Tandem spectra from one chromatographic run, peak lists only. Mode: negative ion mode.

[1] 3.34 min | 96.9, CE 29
{52.7, 3}, {96.7, 100}

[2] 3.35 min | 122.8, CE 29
{59.7, 3}, {77.8, 3}, {78.7, 2}, {94.0, 2}, {94.9, 1}, {103.9, 3}, {104.9, 2}, {108.0, 1}, {122.8, 100}

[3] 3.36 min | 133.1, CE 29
{87.9, 1}, {88.9, 2}, {114.9, 7}, {133.0, 100}

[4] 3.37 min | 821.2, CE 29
{666.4, 4}, {698.3, 100}, {789.4, 4}

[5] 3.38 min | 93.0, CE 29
{91.9, 11}, {92.9, 100}

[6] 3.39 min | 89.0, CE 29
{75.0, 1}, {88.8, 100}

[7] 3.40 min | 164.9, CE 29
{59.7, 2}, {73.6, 4}, {74.8, 3}, {75.8, 2}, {86.8, 3}, {92.9, 6}, {100.8, 6}, {101.8, 3}, {102.7, 3}, {119.8, 5}, {120.9, 10}, {121.9, 2}, {122.8, 3}, {131.9, 4}, {132.8, 12}, {135.8, 6}, {136.8, 17}, {146.0, 3}, {147.0, 36}, {148.8, 23}, {150.0, 11}, {165.0, 100}

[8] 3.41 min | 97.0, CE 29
{52.7, 3}, {96.8, 100}

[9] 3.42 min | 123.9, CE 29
{59.8, 4}, {61.8, 100}, {79.1, 23}, {79.8, 56}, {92.8, 3}, {94.0, 4}, {95.1, 2}, {104.2, 5}, {104.9, 10}, {123.9, 46}

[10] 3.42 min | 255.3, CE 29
{169.8, 3}, {170.9, 5}, {192.1, 4}, {193.1, 14}, {194.1, 8}, {203.0, 4}, {210.2, 28}, {211.1, 55}, {212.1, 23}, {222.9, 7}, {224.7, 8}, {225.8, 10}, {227.1, 3}, {228.8, 8}, {236.0, 22}, {237.1, 82}, {238.1, 13}, {239.1, 8}, {241.3, 15}, {243.0, 5}, {248.9, 7}, {255.2, 100}

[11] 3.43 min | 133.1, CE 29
{86.9, 1}, {87.9, 1}, {88.8, 1}, {114.9, 6}, {132.9, 100}

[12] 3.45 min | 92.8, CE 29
{91.7, 13}, {92.9, 100}

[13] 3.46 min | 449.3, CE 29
{210.9, 2}, {238.9, 20}, {241.0, 100}, {242.0, 6}, {256.9, 65}, {258.0, 4}, {259.0, 4}

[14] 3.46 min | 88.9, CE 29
{75.9, 1}, {88.8, 100}

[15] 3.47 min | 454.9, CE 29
{160.6, 10}, {209.1, 4}, {220.7, 5}, {226.9, 12}, {245.4, 7}, {291.0, 6}, {339.5, 8}, {371.1, 6}, {373.3, 4}, {393.3, 11}, {395.3, 100}, {410.1, 27}, {411.2, 31}, {413.3, 26}, {418.3, 5}, {423.1, 7}, {428.4, 5}, {429.2, 8}, {431.1, 4}, {436.5, 8}, {439.4, 4}, {447.2, 9}

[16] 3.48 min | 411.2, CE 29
{131.0, 3}, {143.0, 9}, {146.7, 3}, {148.8, 19}, {160.9, 69}, {189.0, 11}, {203.0, 7}, {220.8, 100}

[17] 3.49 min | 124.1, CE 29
{61.8, 100}, {79.6, 76}, {80.9, 2}, {90.8, 4}, {91.9, 3}, {97.0, 2}, {104.9, 15}, {105.9, 4}, {123.8, 57}

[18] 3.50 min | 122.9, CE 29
{58.9, 3}, {59.9, 6}, {74.9, 1}, {77.7, 5}, {90.8, 3}, {94.1, 4}, {94.9, 1}, {103.8, 6}, {104.9, 4}, {107.9, 2}, {122.8, 100}

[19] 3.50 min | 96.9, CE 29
{52.8, 2}, {96.7, 100}

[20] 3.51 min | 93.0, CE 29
{91.7, 11}, {92.9, 100}

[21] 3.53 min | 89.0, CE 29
{58.9, 1}, {71.0, 1}, {88.7, 100}

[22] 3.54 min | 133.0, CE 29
{88.0, 1}, {89.0, 1}, {102.9, 1}, {114.9, 6}, {132.9, 100}

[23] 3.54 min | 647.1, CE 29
{603.3, 100}

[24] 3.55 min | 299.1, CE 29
{96.9, 9}, {137.0, 4}, {139.0, 8}, {143.0, 29}, {148.9, 22}, {155.1, 14}, {157.1, 5}, {164.9, 17}, {181.0, 28}, {183.0, 77}, {184.1, 7}, {193.0, 16}, {199.0, 9}, {201.1, 100}, {202.1, 9}, {210.9, 17}, {219.1, 33}, {220.2, 6}, {263.2, 64}, {264.1, 8}, {281.1, 40}, {282.2, 7}

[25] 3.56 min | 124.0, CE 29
{59.8, 6}, {61.8, 100}, {79.6, 62}, {81.0, 2}, {90.6, 7}, {91.9, 4}, {103.9, 2}, {104.9, 11}, {105.9, 4}, {123.8, 57}

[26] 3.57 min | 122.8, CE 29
{58.7, 3}, {77.8, 3}, {90.8, 4}, {93.0, 1}, {93.9, 3}, {95.0, 1}, {104.1, 4}, {104.8, 3}, {122.8, 100}

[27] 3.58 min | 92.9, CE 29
{73.9, 1}, {92.8, 100}

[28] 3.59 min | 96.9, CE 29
{52.7, 3}, {96.7, 100}

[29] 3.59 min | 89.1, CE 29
{76.0, 1}, {88.8, 100}

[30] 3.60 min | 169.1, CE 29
{124.9, 100}, {126.0, 6}, {169.0, 16}

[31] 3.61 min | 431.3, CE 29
{125.0, 6}, {187.0, 88}, {188.1, 6}, {261.1, 100}, {262.1, 11}, {412.4, 5}, {413.3, 4}

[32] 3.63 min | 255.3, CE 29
{160.1, 4}, {183.1, 6}, {193.3, 15}, {198.1, 4}, {199.1, 3}, {208.0, 3}, {210.3, 20}, {211.1, 34}, {212.2, 10}, {223.0, 3}, {224.7, 11}, {227.2, 6}, {229.1, 9}, {234.2, 3}, {235.9, 18}, {237.0, 46}, {238.1, 7}, {239.2, 4}, {240.8, 3}, {248.0, 8}, {248.9, 4}, {255.4, 100}

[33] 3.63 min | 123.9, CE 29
{59.8, 3}, {60.9, 4}, {61.7, 100}, {79.1, 24}, {79.8, 59}, {90.9, 7}, {93.0, 3}, {94.8, 3}, {104.0, 9}, {104.9, 16}, {123.9, 83}

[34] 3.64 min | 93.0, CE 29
{73.9, 1}, {92.8, 100}

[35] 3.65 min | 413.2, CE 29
{353.3, 100}

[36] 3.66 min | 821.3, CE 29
{517.2, 29}, {666.5, 4}, {685.3, 3}, {686.4, 8}, {698.3, 100}, {745.4, 2}, {789.3, 91}, {790.4, 13}, {803.3, 10}

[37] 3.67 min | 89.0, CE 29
{74.9, 1}, {88.7, 100}

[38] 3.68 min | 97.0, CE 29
{52.7, 4}, {96.7, 100}

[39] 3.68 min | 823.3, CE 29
{667.2, 2}, {698.3, 100}, {699.3, 71}, {700.5, 13}, {789.4, 5}, {790.5, 4}, {803.4, 6}, {804.5, 6}

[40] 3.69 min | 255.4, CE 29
{137.0, 4}, {168.1, 4}, {193.3, 3}, {196.2, 6}, {199.0, 4}, {210.1, 5}, {211.1, 30}, {212.3, 15}, {213.0, 4}, {214.5, 4}, {223.0, 6}, {225.0, 5}, {226.3, 3}, {228.1, 7}, {228.9, 3}, {229.6, 5}, {235.7, 14}, {237.1, 54}, {238.1, 10}, {241.0, 8}, {249.1, 5}, {255.4, 100}

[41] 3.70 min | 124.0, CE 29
{59.8, 8}, {61.7, 100}, {77.8, 2}, {79.7, 93}, {90.9, 7}, {104.1, 3}, {105.1, 10}, {123.9, 93}

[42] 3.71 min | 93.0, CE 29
{62.0, 1}, {72.9, 1}, {73.9, 1}, {89.9, 1}, {92.7, 100}

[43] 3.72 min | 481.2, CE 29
{173.0, 9}, {307.2, 7}, {449.2, 100}, {450.3, 18}

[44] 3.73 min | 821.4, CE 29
{624.5, 2}, {625.5, 3}, {639.4, 2}, {656.2, 5}, {657.3, 20}, {658.3, 4}, {666.5, 4}, {667.4, 2}, {698.3, 100}, {699.4, 34}, {744.5, 3}, {771.5, 6}, {788.8, 3}, {789.6, 4}, {790.5, 3}, {803.4, 37}, {804.4, 12}

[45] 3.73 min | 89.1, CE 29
{87.8, 10}, {88.8, 100}

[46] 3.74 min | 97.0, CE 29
{52.8, 100}

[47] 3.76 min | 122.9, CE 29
{59.0, 3}, {59.7, 3}, {77.8, 4}, {90.8, 2}, {93.0, 1}, {93.9, 3}, {96.8, 4}, {103.9, 7}, {104.7, 2}, {122.9, 100}

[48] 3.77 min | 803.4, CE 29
{727.4, 14}, {728.4, 6}, {759.5, 3}, {771.3, 100}, {772.4, 40}

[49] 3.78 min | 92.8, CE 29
{59.0, 1}, {62.0, 1}, {72.9, 1}, {92.7, 100}

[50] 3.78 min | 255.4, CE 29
{166.9, 2}, {169.1, 2}, {193.1, 5}, {194.2, 2}, {197.0, 4}, {210.2, 7}, {211.1, 19}, {212.1, 8}, {215.2, 2}, {219.2, 3}, {222.8, 10}, {224.8, 4}, {228.0, 5}, {230.8, 4}, {234.4, 2}, {235.1, 4}, {236.1, 36}, {237.2, 31}, {238.3, 12}, {240.2, 5}, {242.6, 4}, {255.2, 100}

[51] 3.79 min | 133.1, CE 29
{88.7, 1}, {114.2, 1}, {115.0, 7}, {132.9, 100}

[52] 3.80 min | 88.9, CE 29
{88.0, 18}, {88.9, 100}

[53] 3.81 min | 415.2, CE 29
{128.9, 3}, {142.9, 7}, {158.9, 5}, {160.9, 100}, {178.8, 14}, {217.1, 3}, {235.1, 5}, {236.2, 3}, {247.2, 4}, {251.3, 2}, {252.5, 2}, {253.2, 6}, {313.0, 6}, {318.3, 2}, {343.3, 2}, {371.4, 4}, {393.1, 2}, {397.5, 2}, {400.4, 2}

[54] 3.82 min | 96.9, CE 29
{52.6, 4}, {96.7, 100}

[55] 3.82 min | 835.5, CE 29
{712.5, 2}, {771.4, 20}, {772.4, 5}, {803.4, 100}, {804.4, 21}

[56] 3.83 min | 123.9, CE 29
{59.7, 14}, {61.7, 100}, {78.3, 3}, {79.6, 83}, {91.8, 4}, {103.9, 6}, {104.8, 12}, {123.8, 99}

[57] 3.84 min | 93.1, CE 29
{91.9, 9}, {93.0, 100}

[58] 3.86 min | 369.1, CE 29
{112.9, 7}, {118.8, 8}, {130.9, 4}, {142.9, 13}, {149.0, 2}, {160.9, 13}, {178.8, 100}

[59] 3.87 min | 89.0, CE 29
{87.9, 14}, {88.8, 100}

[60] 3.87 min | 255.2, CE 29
{88.9, 5}, {132.9, 8}, {167.3, 5}, {172.0, 5}, {180.9, 5}, {183.2, 11}, {183.8, 5}, {191.1, 5}, {193.0, 11}, {197.1, 23}, {206.8, 5}, {211.0, 30}, {223.3, 8}, {224.9, 10}, {226.0, 5}, {228.8, 5}, {235.9, 11}, {237.1, 32}, {239.3, 7}, {240.6, 15}, {248.3, 6}, {255.3, 100}

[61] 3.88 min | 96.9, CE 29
{52.7, 3}, {96.7, 100}

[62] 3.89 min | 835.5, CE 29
{712.3, 5}, {727.5, 4}, {771.4, 32}, {772.4, 16}, {803.4, 100}, {804.4, 38}

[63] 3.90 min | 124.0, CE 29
{59.8, 3}, {61.8, 100}, {79.0, 16}, {79.7, 78}, {90.6, 6}, {103.7, 5}, {104.7, 8}, {123.9, 67}

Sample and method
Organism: Nicotiana tabacum
Strain: White Burley
Method: LC-MS negative ion mode, Thermo LTQ
Material: leaf
Title: M-CMV infected Nicotiana tabacum
Repository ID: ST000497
